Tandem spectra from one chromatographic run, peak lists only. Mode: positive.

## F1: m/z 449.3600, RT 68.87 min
<MZ>141.0838 142.0660 143.1469 148.9687 151.1255 289.1533 290.1392 291.1312 307.1047 308.1998 309.2346 391.2664 413.4095 431.3190</MZ>
<i>87 66 12 10 5 40 91 100 8 33 45 4 8 30</i>

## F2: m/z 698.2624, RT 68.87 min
<MZ>149.0462 167.0571 221.0865 225.0449 227.0246 239.0972 281.0536 295.1060 299.0648 311.2971 312.3010 313.1161 355.0734 369.1255</MZ>
<i>68 34 100 100 4 84 29 41 70 48 39 7 12 20</i>

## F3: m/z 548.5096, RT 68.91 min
<MZ>282.2680 283.1517 284.3410 312.2764 422.1210 464.5542 474.0499 475.4219 490.9196 498.5988 512.3256 530.5527 531.4871 548.5072</MZ>
<i>20 3 12 3 3 6 6 40 5 17 3 37 26 100</i>

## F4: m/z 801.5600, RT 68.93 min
<MZ>203.1105 219.1137 545.5502 549.2758 607.4765 728.4401 741.6444 742.7764 765.3135 766.5004 771.4430 783.0291 783.7793 784.5494</MZ>
<i>4 100 3 6 3 6 5 5 6 5 3 12 29 26</i>

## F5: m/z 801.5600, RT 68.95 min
<MZ>203.1681 219.1438 549.1733 559.7146 560.4546 727.5929 728.5630 741.5913 755.7480 766.0974 771.2167 783.0635 783.9884 784.6274</MZ>
<i>4 100 3 4 3 6 7 5 3 7 3 13 34 20</i>

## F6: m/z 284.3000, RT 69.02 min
<MZ>127.1532 138.0555 158.0940 170.1971 172.1774 223.0388 224.2007 228.2909 247.2320 248.2840 249.2861 256.2493 266.2151 267.3060</MZ>
<i>11 6 80 9 9 13 10 7 6 6 41 69 31 100</i>

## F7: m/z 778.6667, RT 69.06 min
<MZ>731.7079 742.6161 743.6279 744.5585 760.6302 761.5696 762.2609</MZ>
<i>5 6 100 2 13 20 2</i>

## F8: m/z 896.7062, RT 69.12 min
<MZ>417.9466 423.9079 507.7746 599.5991 697.1166 724.5302 782.5385 846.5293 848.8588 851.0916 861.9150 878.8676 879.8175 887.7731</MZ>
<i>19 18 18 19 23 28 24 39 20 29 23 92 100 25</i>

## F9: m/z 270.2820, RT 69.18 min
<MZ>158.1286 159.0051 164.0139 228.2569 234.2343 252.2418 253.2339</MZ>
<i>100 4 3 2 4 22 8</i>

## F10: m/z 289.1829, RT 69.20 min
<MZ>98.9851 106.0873 116.9098 121.0295 125.0009 144.9428 160.9776 162.9751 172.9733 174.9162 224.9690 229.0367 271.2098 271.2510</MZ>
<i>15 13 19 15 22 13 14 20 100 85 23 17 19 11</i>

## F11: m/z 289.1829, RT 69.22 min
<MZ>107.0775 135.1196 163.1751 177.1466 179.1057 225.0325 229.1209 230.8638 233.1837 244.2175 245.1393 248.2404 271.2356 272.1947</MZ>
<i>12 10 13 10 11 10 34 18 11 10 13 12 100 18</i>

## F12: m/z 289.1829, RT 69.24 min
<MZ>107.0845 165.0837 175.1960 207.1997 215.2039 217.1972 224.9357 229.1040 229.9770 232.0586 247.1141 261.2270 271.1265 280.1290</MZ>
<i>11 13 6 10 6 9 14 54 21 5 15 23 100 13</i>

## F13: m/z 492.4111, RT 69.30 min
<MZ>125.9938 130.8421 149.0240 184.1243 195.0385 213.0830 220.2441 228.2339 256.8682 327.3815 327.7252 339.1843 415.1580 476.3116</MZ>
<i>52 40 69 40 99 37 42 100 40 40 61 37 44 38</i>

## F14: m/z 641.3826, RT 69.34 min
<MZ>194.9542 255.1396 283.2399 284.2387 311.2928 389.3097 581.4324 583.5555 597.3275 606.6529 620.1899 622.6448 623.6151 624.6305</MZ>
<i>97 11 47 24 13 16 22 57 12 10 10 39 100 33</i>

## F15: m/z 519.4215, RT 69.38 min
<MZ>123.1188 193.1897 311.2851 347.2643 393.4115 400.9179 431.4629 457.6850 459.3167 470.4742 483.7978 501.5229 502.5590 503.4695</MZ>
<i>9 9 10 9 9 11 13 11 16 24 17 100 21 10</i>

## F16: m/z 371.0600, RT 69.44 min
<MZ>116.9693 118.9850 159.0168 161.0324 195.0384 268.9529 311.0004 329.0110 353.0478 371.0587</MZ>
<i>13 2 3 2 100 9 11 15 5 7</i>

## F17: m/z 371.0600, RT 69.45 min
<MZ>128.9923 147.1097 195.0070 237.0594 241.1611 259.1967 268.9506 295.0089 310.9830 313.0225 328.1996 329.0134 353.0704 355.0595</MZ>
<i>4 4 20 3 4 17 4 9 9 3 2 100 16 9</i>

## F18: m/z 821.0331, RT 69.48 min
<MZ>116.9688 159.0159 184.0746 334.9225 348.8782 352.9346 353.0471 364.8680 366.8880 372.9136 374.8560 450.9824 540.8934 558.8989</MZ>
<i>2 2 5 11 12 6 13 3 29 3 9 100 12 2</i>

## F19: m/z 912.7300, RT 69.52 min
<MZ>590.5693 630.2097 657.5505 702.4132 703.6064 739.0319 773.8672 801.3262 819.7032 828.4407 829.4401 835.8975 894.9401 895.6633</MZ>
<i>20 17 18 24 19 22 19 32 29 30 20 20 100 25</i>

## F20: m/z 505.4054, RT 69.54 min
<MZ>178.0551 273.1889 281.1194 302.2006 311.3483 379.2429 429.4543 434.3380 469.4828 486.3677 487.4676 488.4189 489.0285 491.8648</MZ>
<i>9 11 14 12 17 9 15 10 20 10 100 51 20 15</i>

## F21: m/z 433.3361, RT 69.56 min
<MZ>85.0792 99.1193 127.0409 141.0855 149.0186 275.0994 289.0768 293.2318 307.2403 320.8965 322.9677 377.1376 415.3893 416.2840</MZ>
<i>41 19 64 63 23 100 93 32 38 24 16 6 11 12</i>

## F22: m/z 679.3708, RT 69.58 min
<MZ>362.4070 405.2864 502.4372 547.4418 555.6785 605.5410 619.6077 621.8234 623.4657 634.5683 643.5483 661.5681 662.5923 670.6612</MZ>
<i>4 6 5 5 4 9 5 5 17 5 10 100 62 8</i>

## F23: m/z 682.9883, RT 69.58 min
<MZ>116.9693 195.0378 253.9821 297.2814 311.2966 450.9842 452.9798 454.3877 465.1712 470.9475 513.1312 534.8645 650.5757 680.4753</MZ>
<i>13 100 4 6 12 10 20 5 4 7 4 4 4 4</i>

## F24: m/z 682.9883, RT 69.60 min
<MZ>297.2686 311.2649 430.8267 488.9472 513.2372 625.3936 627.0484 628.9387 629.6772 644.9891 646.9006 650.7789 664.7198 665.5331</MZ>
<i>7 4 4 54 3 5 50 100 4 21 27 6 28 18</i>

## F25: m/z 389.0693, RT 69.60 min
<MZ>95.0865 123.1182 135.8653 171.1275 249.9672 312.0949 327.8409 339.2555 344.8677</MZ>
<i>100 63 55 64 56 64 83 63 64</i>

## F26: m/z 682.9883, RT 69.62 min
<MZ>311.3564 411.3437 431.0111 488.9715 538.6000 627.0076 629.0063 645.1570 646.9627 650.5982 651.5941 664.8732 665.7758 666.6390</MZ>
<i>15 4 7 49 6 60 100 18 42 6 5 40 16 5</i>

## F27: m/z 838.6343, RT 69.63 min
<MZ>184.0753 297.0127 299.0285 521.2644 549.2967 761.5125 773.5492 779.5235</MZ>
<i>5 4 5 21 7 38 100 4</i>

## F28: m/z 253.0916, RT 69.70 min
<MZ>59.0681 151.1139 169.1547 175.0086 176.9867 179.1904 192.9675 195.0548 210.9750 217.2214 221.2103 225.1318 235.1408 236.1277</MZ>
<i>37 18 9 17 23 17 92 92 74 19 11 17 100 9</i>

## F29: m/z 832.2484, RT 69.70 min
<MZ>149.0463 167.0571 221.0864 225.0449 239.0972 281.0538 285.0125 299.0647 341.0214 344.9796 355.0733 359.0317 400.9887 415.0407</MZ>
<i>36 14 38 20 31 25 27 58 12 12 100 34 8 26</i>

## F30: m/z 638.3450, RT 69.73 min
<MZ>95.0862 133.0870 147.1173 283.2654 311.2974 337.0266 393.0901 394.0958 470.1304 525.1840 526.1880 581.2467 582.2513</MZ>
<i>2 2 2 19 23 5 9 10 4 11 30 13 100</i>

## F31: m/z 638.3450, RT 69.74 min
<MZ>283.2206 311.2898 525.1902 526.3259 580.6340 581.2914 582.2675 583.2802 603.7230 619.5930 620.6705 621.4981 629.6469</MZ>
<i>9 8 2 3 3 9 100 3 2 7 15 24 2</i>

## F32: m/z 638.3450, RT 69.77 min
<MZ>283.1971 311.1965 526.2570 581.2596 582.2490 583.2100 603.5592 619.5386 620.5385 621.3978</MZ>
<i>9 9 3 20 100 6 2 4 15 30</i>

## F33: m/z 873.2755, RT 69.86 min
<MZ>278.3502 309.3503 310.3491 575.5520 589.5826 599.4622 812.8999 813.9210 814.7810 836.7338 843.4253 854.9321 855.7703 856.6586</MZ>
<i>15 50 25 19 17 15 34 15 18 20 18 84 100 62</i>

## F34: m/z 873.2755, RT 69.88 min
<MZ>309.1824 575.5929 590.9861 594.3230 702.9324 785.0293 785.7861 813.6722 837.7092 843.0884 854.8633 855.7830 856.7629 858.4575</MZ>
<i>45 29 18 19 12 20 17 20 19 13 63 63 100 13</i>

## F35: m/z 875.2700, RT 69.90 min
<MZ>601.6366 750.5421 790.1924 808.4705 814.8387 822.5145 823.5797 824.6284 840.5410 845.6519 856.9229 857.8131 858.8578 866.1400</MZ>
<i>10 14 5 11 8 29 8 29 100 11 22 24 9 5</i>

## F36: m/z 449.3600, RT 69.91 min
<MZ>134.9139 149.0247 150.0278 151.0286 255.0058 271.9153</MZ>
<i>14 100 83 35 55 21</i>

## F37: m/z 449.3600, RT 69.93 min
<MZ>85.0367 99.1374 100.1384 141.0617 142.0874 143.1536 149.0486 289.2170 290.1502 291.1632 307.2605 308.2139 309.1641 431.1049</MZ>
<i>38 21 15 80 62 20 8 29 83 100 8 36 36 28</i>

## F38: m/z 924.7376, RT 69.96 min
<MZ>375.2778 479.5422 507.4890 575.7047 678.5437 729.2563 771.7339 864.9283 865.6378 867.9086 868.7732 889.3173 906.9072 908.1902</MZ>
<i>12 11 16 12 12 14 12 18 22 13 12 12 100 32</i>

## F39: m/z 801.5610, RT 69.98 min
<MZ>203.1644 219.1528 548.5897 549.4635 573.5575 607.3693 627.6282 728.7339 741.6602 757.6820 765.8475 783.1036 783.8517 784.5820</MZ>
<i>8 100 5 7 3 4 3 6 4 3 3 17 28 27</i>

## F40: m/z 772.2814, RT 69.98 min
<MZ>149.0463 167.0569 184.0752 207.0349 221.0864 225.0450 239.0973 281.0546 285.0152 295.1057 299.0647 313.1176 355.0735 369.1270</MZ>
<i>64 26 49 4 91 100 86 20 5 32 63 7 11 11</i>

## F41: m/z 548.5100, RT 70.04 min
<MZ>265.3126 282.3205 474.7918 475.4059 488.3271 490.9909 497.5685 498.5556 499.5473 513.1559 514.2543 530.5372 531.5656 539.2462</MZ>
<i>12 49 8 52 11 13 6 24 6 7 8 100 59 11</i>

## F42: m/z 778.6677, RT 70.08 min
<MZ>731.7021 743.5776 744.4038 760.6705 761.6445 778.6774</MZ>
<i>6 100 4 11 17 5</i>

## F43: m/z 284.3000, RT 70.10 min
<MZ>127.1030 152.0537 158.1314 170.0884 213.1590 223.0498 224.1714 226.1571 238.2133 247.2818 249.2719 256.2113 266.2871 267.2466</MZ>
<i>7 3 51 7 6 4 4 3 4 5 38 50 36 100</i>

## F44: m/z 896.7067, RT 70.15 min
<MZ>416.3594 482.5475 573.4473 599.7020 601.5927 614.9465 643.2706 711.2766 783.1519 806.7125 836.9036 846.5723 878.8773 879.8501</MZ>
<i>8 9 12 24 14 9 11 10 9 18 27 11 100 71</i>

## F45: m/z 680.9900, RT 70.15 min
<MZ>104.8963 116.9690 170.9363 195.0378 227.0725 271.3203 275.0053 282.1044 311.3021 327.7255 397.9524 450.9821 459.0036 461.3615</MZ>
<i>7 21 6 100 6 6 7 7 7 6 6 40 6 6</i>

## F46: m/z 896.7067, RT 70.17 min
<MZ>339.2665 536.6932 551.5758 599.6903 601.7141 672.3395 688.8555 789.2245 806.7380 836.7454 860.9095 861.8629 878.8364 879.7938</MZ>
<i>20 16 34 27 19 26 27 18 21 50 19 50 98 100</i>

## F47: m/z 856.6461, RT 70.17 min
<MZ>158.0001 163.0853 163.1479 170.8873 210.9812 260.9481 299.1264 305.7857 316.7030 318.1059 521.2750 667.9648 741.5670 773.5449</MZ>
<i>37 36 34 40 33 40 39 37 35 35 45 39 40 100</i>

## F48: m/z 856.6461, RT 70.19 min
<MZ>599.5415 761.6062 769.4030 791.5704 796.8672 797.7634 798.7529 820.9835 821.6017 822.3744 838.1646 838.8782 839.8494</MZ>
<i>2 11 2 100 3 2 3 6 37 3 18 19 8</i>

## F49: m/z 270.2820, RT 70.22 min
<MZ>156.1532 158.0620 210.1328 211.0770 234.2247 252.2288 253.1604</MZ>
<i>3 100 7 3 9 17 7</i>

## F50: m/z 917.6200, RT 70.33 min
<MZ>471.3736 750.6608 805.6320 822.6139 823.7570 834.6887 840.5012 852.5726 857.6753 864.4657 881.5497 882.5959 899.6398 900.8507</MZ>
<i>7 11 4 28 5 21 5 94 4 36 5 100 15 8</i>

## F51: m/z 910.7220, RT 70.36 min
<MZ>503.2381 531.1017 559.0920 579.3123 657.4003 701.3051 715.4298 799.5115 831.6508 850.7651 868.6014 877.7661 892.9226 893.9786</MZ>
<i>18 20 18 17 32 45 21 17 19 23 19 22 100 27</i>

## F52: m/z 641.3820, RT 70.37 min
<MZ>116.9678 123.8898 153.0044 169.0006 171.0157 178.1293 190.0694 195.9312 283.2656 284.2683 311.2967 330.3462 407.3055 632.2072</MZ>
<i>10 8 29 10 60 9 8 8 100 28 16 8 12 9</i>

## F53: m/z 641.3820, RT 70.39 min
<MZ>195.0045 283.3293 284.2593 389.3547 405.2853 541.7670 583.6082 589.4139 591.6321 599.4178 605.3525 622.5994 623.6589 624.5479</MZ>
<i>78 35 14 63 11 11 35 16 10 17 21 39 100 43</i>

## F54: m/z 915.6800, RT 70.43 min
<MZ>469.3433 591.5239 633.4536 727.6869 842.1012 845.4674 853.9033 855.6278 859.5854 861.9384 873.7333 879.9542 897.8699 898.6796</MZ>
<i>41 13 17 21 13 12 12 64 28 12 25 29 100 13</i>

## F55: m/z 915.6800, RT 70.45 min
<MZ>463.0312 469.4280 609.6252 631.7956 675.7312 691.1577 827.9575 831.0000 856.1104 856.9094 859.4740 888.1750 897.8032 898.7174</MZ>
<i>15 66 15 15 16 21 18 31 65 18 70 22 100 27</i>

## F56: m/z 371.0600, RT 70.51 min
<MZ>116.9692 159.0166 192.8996 195.0381 268.9526 310.9999 329.0105 353.0474 371.0580</MZ>
<i>14 3 2 100 8 11 14 4 8</i>

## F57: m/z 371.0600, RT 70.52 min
<MZ>128.9839 147.0475 195.0309 237.0747 241.1758 259.1575 268.8205 295.0732 311.0001 328.9950 329.8378 353.0661 355.1058</MZ>
<i>4 4 20 2 3 17 4 10 7 100 2 18 14</i>

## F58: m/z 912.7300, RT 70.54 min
<MZ>489.0191 491.1017 504.0452 518.2935 660.2590 662.8345 702.4489 716.4377 745.3909 848.6421 849.7446 852.8207 856.2571 894.9440</MZ>
<i>13 14 16 12 12 11 11 29 12 11 15 11 14 100</i>

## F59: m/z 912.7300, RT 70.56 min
<MZ>489.1414 659.4692 660.3223 661.3005 700.7640 703.3412 730.4222 824.8799 828.4489 852.8473 855.0509 871.2596 894.8693 895.8264</MZ>
<i>21 17 18 12 25 25 12 23 29 14 23 12 100 35</i>

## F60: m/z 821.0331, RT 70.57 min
<MZ>184.0755 334.9218 348.8779 352.9328 353.0469 366.8882 374.8566 374.9529 450.9824 540.8925 549.4932 558.9038 584.9557 627.0031</MZ>
<i>3 16 6 9 19 18 4 3 100 21 6 5 5 9</i>

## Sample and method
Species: Mus musculus
Instrument: LTQ Orbitrap Velos
Preparation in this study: Lipid extraction from about 2x10^5 dendritic cells; LC-MS in positive ion mode on an LTQ Orbitrap Velos.
This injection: time: 4 h; material: dendritic cells; method: lipidomics, positive mode, LTQ Orbitrap Velos; treatment: West Nile virus wild type (WNV-NY)
Data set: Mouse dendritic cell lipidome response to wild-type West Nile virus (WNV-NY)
